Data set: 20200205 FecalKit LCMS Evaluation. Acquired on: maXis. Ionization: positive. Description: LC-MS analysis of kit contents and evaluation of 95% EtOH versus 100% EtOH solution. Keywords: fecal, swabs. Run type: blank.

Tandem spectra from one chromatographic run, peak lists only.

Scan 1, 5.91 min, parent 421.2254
strong (>30%): 421.2262
medium (5-30%): 210.1366 349.2276 396.1887 146.9611 416.9659 372.7998 225.9167 313.1873 216.9038 134.9319 188.8975 222.8321 285.8170 355.9523 274.8843 297.0599 419.2381

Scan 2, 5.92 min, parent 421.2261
strong (>30%): 421.2244
medium (5-30%): 321.1319 257.2096 146.9586 308.2560 296.8902 150.1176 344.9299 343.0869 99.0528 137.0747 351.3633 405.1484 176.0610 217.0609 78.8974 95.0557 381.0757

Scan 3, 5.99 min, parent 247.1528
strong (>30%): 124.0600
medium (5-30%): 247.1497 135.0232 125.0584 117.9762 140.0836 185.0621 203.1205 221.1299 217.8533 219.0529 110.0049 231.0459 98.9306 148.0657 189.0686 206.0608 206.1259

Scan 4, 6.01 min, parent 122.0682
strong (>30%): 122.0702
medium (5-30%): 113.9362
weak (<5%): 98.9125 99.9189 112.9418 78.9540 84.9294 111.9075 109.9146 79.9696 107.0337 90.9186 95.9242

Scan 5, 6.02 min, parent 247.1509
strong (>30%): 124.0622
medium (5-30%): 212.1308 247.1509 206.1195 125.0636 184.9673 178.1036 184.8132 204.9454 168.9273 185.1075 221.0199 188.8946 91.0075 133.0735
weak (<5%): 208.9689 187.0387 206.8235

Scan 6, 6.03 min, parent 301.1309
strong (>30%): 301.1288
medium (5-30%): 298.9633 218.9477 194.0800 164.9978 273.9359 258.9195 211.0346 160.9030 244.0621 80.9109 113.0333 171.0141 204.9980 278.8921 241.1129 130.9772 169.1557

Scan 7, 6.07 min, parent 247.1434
strong (>30%): 124.0618
medium (5-30%): 226.1396 215.1245 107.0055 121.0783 148.0609 211.8732 136.9098 212.1343 181.0645 204.0068
weak (<5%): 163.0884 105.0251 135.9432 165.0911 185.1063 164.0270 204.1037

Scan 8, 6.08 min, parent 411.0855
strong (>30%): 411.0850
medium (5-30%): 337.9953 378.0537 356.0926 110.9923 136.0231 184.8894 282.8870 123.0138 333.1260 123.0488 215.0098 309.1699 349.2086 388.8973 258.0621 207.1293 225.0050

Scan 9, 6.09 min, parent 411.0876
strong (>30%): 411.0852
weak (<5%): 409.2419 328.8469 307.9435 313.2894 272.9677 193.0984 295.1896 312.9288 322.8829 403.1747 409.2032 157.9854 301.1284 407.7275 320.8063 198.9390 135.0590

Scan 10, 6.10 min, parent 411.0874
strong (>30%): 411.0859
weak (<5%): 409.2189 178.8703 341.8348 262.9024 315.9684 228.0653 294.1498 257.2336 292.9639 405.9067 85.0296 209.0716 135.0928 195.0515 359.2274 94.9787 377.2790

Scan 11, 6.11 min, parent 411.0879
strong (>30%): 411.0908
medium (5-30%): 255.9360 335.2178 323.2495 295.1402 382.3486 232.8221 337.0748 237.0929 401.0197 286.9824 304.7684 207.1035 231.8922 331.2998 209.0584 301.1270 325.8853

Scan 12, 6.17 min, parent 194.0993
strong (>30%): 194.0991
medium (5-30%): 135.0175 137.0722 136.0282 137.9380 152.9056 150.8448 123.0187 167.0448 154.9542
weak (<5%): 170.9306

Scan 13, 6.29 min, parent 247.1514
strong (>30%): 124.0617
medium (5-30%): 148.0627 247.1551 203.1237 221.1371 185.1081 118.9390 224.1003 180.0082 128.9324 182.9813 143.8511 239.0903 92.9845 194.1130 212.1237 160.8957
weak (<5%): 125.0638

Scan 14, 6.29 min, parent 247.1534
strong (>30%): 124.0612
medium (5-30%): 247.1501 212.1261 165.0959 148.0640 152.0693 111.0888 193.9236 80.9184 242.8876 207.0462 125.0628 172.9708 82.9138 230.0961 238.9772
weak (<5%): 130.8664 229.0219

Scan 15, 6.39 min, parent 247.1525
strong (>30%): 124.0616
medium (5-30%): 125.0642 148.0621 188.9461 210.0054 207.1182 189.0968 167.0805 201.0099 165.0931 204.8759 212.8788 240.9353
weak (<5%): 191.0108 221.1324 211.0613 99.9594 206.1293

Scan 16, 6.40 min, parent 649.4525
strong (>30%): 649.4528
medium (5-30%): 590.0041 135.9875 217.9585 458.8528 371.1506 459.2127 288.9031 584.8046 323.0281 298.8796 95.0195 590.4178 605.9480 350.9892 424.9228 483.3897 590.8854

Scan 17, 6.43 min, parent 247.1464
strong (>30%): 124.0611
medium (5-30%): 203.1251 186.0792 107.0608 185.1007 176.1104 204.1238 207.0029 195.0056 242.9310 80.9159 212.1261 223.0411 165.0952 131.0578 123.0585 221.1313 148.0644

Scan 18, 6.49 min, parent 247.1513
strong (>30%): 124.0617
medium (5-30%): 206.1284 221.1307 203.1300 194.1166 247.1514 148.0640 121.0168 176.0998 191.9608
weak (<5%): 123.9921 112.0016 112.9630 186.9869 83.0281 125.0580 212.1081 242.9324

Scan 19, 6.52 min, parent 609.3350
strong (>30%): 609.3400
medium (5-30%): 472.9616 370.0330 607.2507 332.1369 343.8607 384.3818 465.0681 297.1618 138.9834 190.0528 248.8997 251.9658 295.1108 303.0634 411.2234 140.9892 168.9940

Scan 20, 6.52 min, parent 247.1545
strong (>30%): 124.0614
medium (5-30%): 125.0661 247.1535 203.1200 179.0897 212.1306 176.1072 84.9289 204.8148 223.0631 116.9398 81.9966 187.0465 225.0634
weak (<5%): 224.8811 109.0726 183.0310 187.0232

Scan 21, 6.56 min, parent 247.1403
strong (>30%): 124.0609
medium (5-30%): 221.1329 203.1185 125.0645 212.1316 80.9163 180.1067 191.0529 156.0056
weak (<5%): 222.9457 232.9330 84.9301 176.1047 205.9640 168.9978 146.9706 97.9608 239.0940

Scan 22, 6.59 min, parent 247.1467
strong (>30%): 124.0609
medium (5-30%): 247.1484 212.1257 187.0422 203.1211 125.0641 193.1056 157.0728 189.0921 225.9396 234.0960 182.0977 80.9169 205.0826 150.9278 162.9833 206.1300
weak (<5%): 205.8605

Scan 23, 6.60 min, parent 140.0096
strong (>30%): 140.0071
medium (5-30%): 80.9164 96.9454 123.0561 121.0129 126.0160 117.9352 111.0548 136.9071 98.0671
weak (<5%): 121.0738 112.9407 82.9137

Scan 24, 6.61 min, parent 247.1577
strong (>30%): 124.0614
medium (5-30%): 212.1254 206.1175 194.1162 203.1218 148.0615 175.0846 125.0676 229.0425 124.0883 90.9471 148.0881 201.0374 241.1020 100.9422 154.9779 216.8494 185.1070

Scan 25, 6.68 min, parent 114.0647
strong (>30%): 114.0649 80.9657
medium (5-30%): 111.9825

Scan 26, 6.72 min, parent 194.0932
strong (>30%): 135.0215 156.9928 108.9301 148.9622 165.0366 153.9251 81.9946 82.9152 153.9077
medium (5-30%): 115.9758 137.1068 152.9247 151.9167 151.9417 135.0899 170.9913

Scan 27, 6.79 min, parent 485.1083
strong (>30%): 485.1086
weak (<5%): 181.0659 139.0502 378.9922 298.7942 81.0419 115.0462 210.0117 483.1903 85.0710 188.8938 241.2035 412.9604 419.8152 354.8687 151.0508 236.1565 175.0631

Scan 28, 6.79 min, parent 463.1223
strong (>30%): 223.0487 224.0478 207.0122 225.0305
medium (5-30%): 297.0708 281.0395 248.9751 299.0446 301.0486 356.0664 372.0939 266.0013 226.0318 355.0598 209.0071 403.2370 283.0302 227.0271

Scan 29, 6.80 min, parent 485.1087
strong (>30%): 485.1090
weak (<5%): 288.9183 321.1121 115.0477 276.8633 465.8987 357.8794 423.0334 300.0645 219.1138 290.0460 413.3456 136.9579 441.4343 465.0095 281.0398 308.2957 394.8959

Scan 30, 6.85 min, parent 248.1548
strong (>30%): 124.0612
medium (5-30%): 203.1207 125.0651 148.0642
weak (<5%): 205.0421 151.0529 212.1237 159.0765 174.9572 190.9377 190.0776 80.9165 230.1199 166.8482 118.9404 130.9034 191.0470 244.1037

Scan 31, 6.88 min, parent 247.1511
strong (>30%): 124.0610
medium (5-30%): 221.1329 148.0617 212.1237
weak (<5%): 203.1203 154.9742 185.1073 154.9957 165.0952 177.1061 166.0916 211.8729 212.9300 150.0422 225.0069 206.1263 212.2441

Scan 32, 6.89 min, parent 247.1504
strong (>30%): 124.0606
medium (5-30%): 165.0988 148.0628 247.1523 176.1018 206.1173 221.1373 109.0341 212.1272 117.0499 177.1064 125.0632 214.1236
weak (<5%): 186.1133 153.0336 193.0227 207.1041 188.1695

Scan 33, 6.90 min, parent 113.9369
strong (>30%): 113.9367
medium (5-30%): 90.9194 89.9179
weak (<5%): 102.9840

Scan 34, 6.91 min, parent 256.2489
strong (>30%): 256.2492
medium (5-30%): 80.9171 202.1058 233.9170 175.0931
weak (<5%): 138.0679 82.9149 123.0913 111.0178 111.0891 177.1378 250.9256 208.9818 254.1237 175.0723 225.0740 102.0614 219.1973

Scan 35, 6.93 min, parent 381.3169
strong (>30%): 381.3192
medium (5-30%): 379.2017 110.0434 269.0928 112.9438 179.9698 266.1289 337.9691 359.7760 133.0748 81.0422 287.8938 215.8947 250.9899 196.0826 127.0088 379.2713 252.0836

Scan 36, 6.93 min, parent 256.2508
strong (>30%): 256.2484
medium (5-30%): 132.9295 114.9267 237.1979 180.0897 220.1173 83.0574 128.0885 232.9171 238.1624 230.0598 243.1404 138.0728 153.1056 153.0053 186.1658 222.0518 125.0739

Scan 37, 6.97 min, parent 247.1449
strong (>30%): 124.0612
medium (5-30%): 221.1332 212.1290 203.1233 247.1458 165.0919 125.0634 148.0659
weak (<5%): 186.8087 85.0345 213.1258 182.9853 115.9308 116.9409 130.9753 124.0380 80.9079 226.1393

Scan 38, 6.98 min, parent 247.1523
strong (>30%): 124.0607
medium (5-30%): 247.1496 203.1190 148.0652 131.0388 216.0345 204.1183 204.9897
weak (<5%): 212.1246 194.1113 185.0493 206.1193 211.1159 149.0698 190.0963 165.0917 100.9429 129.0417

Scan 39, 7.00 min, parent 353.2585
strong (>30%): 331.2921 353.2548 332.2889
medium (5-30%): 216.9052 151.1290 99.0352 295.2748 147.0398 281.0247 113.0511 331.0909 167.1493 123.0568 286.9471 314.2949 351.1873 284.9960 95.0550

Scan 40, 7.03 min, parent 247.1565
strong (>30%): 124.0617
medium (5-30%): 247.1532 125.0627 194.1122 148.0647 165.0900
weak (<5%): 157.0802 107.0319 161.9863 169.0643 155.9537 221.1327 130.9782 223.1298 188.0936 189.0885 126.9435

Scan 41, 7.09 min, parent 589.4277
strong (>30%): 589.4277
medium (5-30%): 192.9457 470.8221 156.9899 420.1344 265.8055 123.0147 245.0410 270.9183 385.8199 204.0604 303.0588 493.0511 586.3185 195.1579 209.0919 236.9854 257.9567

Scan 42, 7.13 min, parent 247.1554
strong (>30%): 124.0615
medium (5-30%): 125.0639 247.1541 212.1262 206.1211 203.1215
weak (<5%): 165.0919 194.1155 119.0553 206.0525 142.9596 95.0539 205.1166 115.0100 207.1200 113.9381 149.0625 195.1156

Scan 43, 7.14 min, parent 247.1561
strong (>30%): 124.0605
medium (5-30%): 125.0622 148.0633 203.1194 206.1152 212.1225 217.0397
weak (<5%): 88.0458 107.0342 84.9288 207.1163 228.1259 202.9451 157.0125 216.0807 216.9503 180.0993 149.0661

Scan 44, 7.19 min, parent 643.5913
strong (>30%): 643.5858
medium (5-30%): 137.0700 297.1219 205.0709 326.1188 559.1599 97.0364 604.2984 106.9247 308.8614 418.9853 382.2666 82.9118 119.9695 392.2912 227.1625 354.9164 458.8098

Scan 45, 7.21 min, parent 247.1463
strong (>30%): 124.0607
medium (5-30%): 194.1146 221.1317 206.1176 148.0624 185.1095 125.0666
weak (<5%): 176.1044 116.9402 80.9180 141.9675 189.0892 83.0171 165.0880 212.1280 243.0963 139.0841

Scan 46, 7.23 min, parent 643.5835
strong (>30%): 643.5906
medium (5-30%): 391.2876 233.1091 374.2809 452.8800 295.0930 581.0345 149.0026 641.5161 407.2881 80.9164 223.0619 470.9510 127.0478 299.2052 389.1883 175.0083 605.2626

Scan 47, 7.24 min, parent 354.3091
strong (>30%): 331.2945 113.0504 354.3070 313.2885
medium (5-30%): 332.2990 131.0629 349.3026 313.0558 352.3640 156.9267 314.2816 76.9731 99.0319 141.1403 182.9373 85.0706 317.1613 85.0132

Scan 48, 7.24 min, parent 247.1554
strong (>30%): 124.0607
medium (5-30%): 212.1252 165.0922 206.1233 148.0626
weak (<5%): 125.9635 125.0603 107.0298 189.1097 185.1117 117.9291 230.1263 142.0659 222.9893 215.1867

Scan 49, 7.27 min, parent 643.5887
strong (>30%): 643.5840
medium (5-30%): 454.9798 159.0382 397.2071 111.0523 253.0796 239.1131 639.0033 120.9881 323.9555 472.7440 174.9683 292.1785 383.2426 571.6757 183.1194 371.1683 151.0902

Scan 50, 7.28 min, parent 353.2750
strong (>30%): 331.2923 129.0477 313.2857
medium (5-30%): 332.2988 76.9714 349.3085 164.0405 191.1304 216.9087 291.1548 74.9935 337.9222 113.0510 141.0823 142.0398 94.9847 100.0647 159.0557

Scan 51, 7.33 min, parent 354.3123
strong (>30%): 331.2922 354.3087 313.2783
medium (5-30%): 113.0501 332.2957 129.0472 85.0712 117.0460 313.1902 297.8403 147.0630 331.0241 89.0096 118.0493 337.2856 199.1058 111.0380 314.2916

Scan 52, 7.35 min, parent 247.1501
strong (>30%): 124.0615
medium (5-30%): 203.1213 247.1520 125.0654 212.1305 148.0603
weak (<5%): 116.9423 165.0989 189.1079 192.0521 187.0206 80.9075 100.9405 136.9454 181.0127 130.9571

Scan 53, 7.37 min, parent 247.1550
strong (>30%): 124.0612
medium (5-30%): 148.0641 221.1372 206.1217 176.1008
weak (<5%): 166.0795 212.1290 114.9584 160.9779 207.1116 213.1243 124.0373 130.8604 157.0975

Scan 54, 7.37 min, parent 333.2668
strong (>30%): 333.2657
medium (5-30%): 212.0450 331.1717 104.9682 295.1455 134.0077 107.9405 141.0657 152.9811 331.2270 241.7371 277.2728 166.9201 286.1750 286.2124 277.1642
weak (<5%): 80.9171 139.0812

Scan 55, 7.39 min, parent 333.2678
strong (>30%): 333.2658
medium (5-30%): 125.1020 331.1699 179.0889 93.0412 281.2627 331.0217 304.2552 128.9284 271.0048 297.8224 317.2340 325.9772 213.8329
weak (<5%): 263.9193 113.0342 253.1602 309.0689

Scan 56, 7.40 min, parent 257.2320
strong (>30%): 257.2316 80.9168 89.0289
medium (5-30%): 99.0888 236.0343 115.0202 85.0716 85.0347 138.0381 111.0475 151.0553 202.1699 111.0195 88.0443 96.0604 97.0709 211.0816 213.9028

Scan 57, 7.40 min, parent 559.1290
strong (>30%): 559.1296
medium (5-30%): 557.2506 195.0304 258.0654
weak (<5%): 221.2142 523.3149 269.0110 515.2158 319.1007 202.1425 367.9362 209.0107 515.2590 138.0471 169.0303 209.0378 277.7856 311.1219

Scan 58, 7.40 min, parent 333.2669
strong (>30%): 333.2651
medium (5-30%): 331.1700 246.1122 138.1191 275.1101 123.0559 293.1266 313.9286 93.0402 213.0740 217.1018 317.1654 331.1328 210.8359 235.0772 289.1254 111.0365 313.1862

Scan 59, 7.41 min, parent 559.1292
strong (>30%): 559.1281
weak (<5%): 323.9356 373.0915 208.0133 268.9865 489.1263 148.0595 393.7141 556.3237 358.0604 301.2059 512.1956 223.0480 233.0077 284.9902 371.0989 445.1120 164.9761

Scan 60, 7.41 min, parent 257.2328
strong (>30%): 257.2348
medium (5-30%): 89.0304 181.1386 85.0699 140.8834 199.0025 172.1239 103.0498 135.0950 83.0573 234.9560 94.0461 238.0745 153.1051 159.1084 117.0631 139.0481 255.2290

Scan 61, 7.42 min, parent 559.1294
strong (>30%): 559.1295
weak (<5%): 373.0930 301.2004 225.0462 224.0471 374.0923 223.0474 557.2988 285.0026 557.2070 372.1082 207.0232 371.0958 192.9922 357.0596 494.3539 268.9861 468.9257

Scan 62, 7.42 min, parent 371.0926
strong (>30%): 355.0610 284.9963 266.9793 250.9504
medium (5-30%): 356.0592 369.1871 299.0475 371.0943 249.9708 357.0651 267.9887 300.0559 285.9977 167.0404 286.9926 184.0847 324.0648 281.0361

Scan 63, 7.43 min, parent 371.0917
strong (>30%): 355.0595 356.0621
medium (5-30%): 284.9949 357.0562 266.9914 91.0269 281.0425 369.1851 250.9489 358.0589 295.1893 98.9468 283.0171 149.0193 285.9963 362.7343 269.9731 233.0686

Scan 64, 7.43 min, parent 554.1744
strong (>30%): 371.0939 223.0468 299.0502 355.0555 372.0946 356.0629 225.0346
medium (5-30%): 224.0451 297.0719 281.0336 207.0133 373.0949 268.9846 551.6457 227.0239 301.1967 208.0188 257.2115

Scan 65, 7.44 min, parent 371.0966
strong (>30%): 355.0621 357.0558
medium (5-30%): 369.1823 284.9907 369.1463 281.0356 356.0726 355.1192 180.0612 152.0188 283.1363 207.0146 261.1685 267.9811 279.1780 314.2744 369.2615 250.1417

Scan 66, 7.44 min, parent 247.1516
strong (>30%): 124.0609
medium (5-30%): 125.0678 148.0649 165.0913 83.0290 205.0522 221.1243
weak (<5%): 206.1256 152.9660 212.9904 168.9725 189.1012 204.1210 199.0302 191.9605 225.0842 200.9783 203.1192

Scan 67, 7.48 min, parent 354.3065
strong (>30%): 331.2960 332.2966 314.2854 131.0650 313.2785 97.0720
medium (5-30%): 99.0327 237.0918 113.0539 295.2660 179.0837 90.9480 335.3004 97.0341 129.0127 147.0617 212.0577 317.1761

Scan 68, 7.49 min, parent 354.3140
strong (>30%): 331.2918 313.2813
medium (5-30%): 113.0478 131.0612 101.0162 179.0876 314.2876 295.2680 125.1059 332.2946 225.0822 352.1665 272.9662 99.0316 312.1213 121.0763 333.2931 196.0757

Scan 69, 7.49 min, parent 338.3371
strong (>30%): 338.3324
medium (5-30%): 321.3034 125.1172 114.0633 123.0892 209.0594 197.1010 80.9159 157.1143 283.0992 336.2842 252.9323 82.9794 163.1243 322.3064 142.0984 184.8717 233.9159

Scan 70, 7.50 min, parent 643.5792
strong (>30%): 643.5880 120.9865
medium (5-30%): 343.1739 527.9861 641.9354 136.9815 281.0957 90.9462 415.9225 302.2590 121.9900 200.0845 137.1068 267.9299 292.1251 223.0782 373.2777 463.1879

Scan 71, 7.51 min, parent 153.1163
strong (>30%): 153.1156
medium (5-30%): 94.0421 124.9373 151.0630

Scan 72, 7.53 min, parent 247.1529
strong (>30%): 124.0616
medium (5-30%): 247.1540 125.0654 206.1202 80.9164
weak (<5%): 165.0913 163.1257 107.9408 148.0645 166.0993 176.0983 181.0609 194.1072 172.9705 203.1205 212.1277 221.1268 152.9498

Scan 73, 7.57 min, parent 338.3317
strong (>30%): 338.3341
medium (5-30%): 321.3028 97.0693 100.0481 90.9468 114.0622 163.1305 83.0558 251.1243 157.0648 184.1507
weak (<5%): 197.0374 220.0432 111.0128 220.8503 241.2176 303.1422 256.2618

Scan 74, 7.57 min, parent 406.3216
strong (>30%): 406.3246
medium (5-30%): 360.3178 237.0861 153.0325 127.0619 283.0991 307.1376 345.2009 174.0514 227.1581 404.1262 165.0726 228.0422 181.0638 220.1581 239.9675 332.1800 381.8774
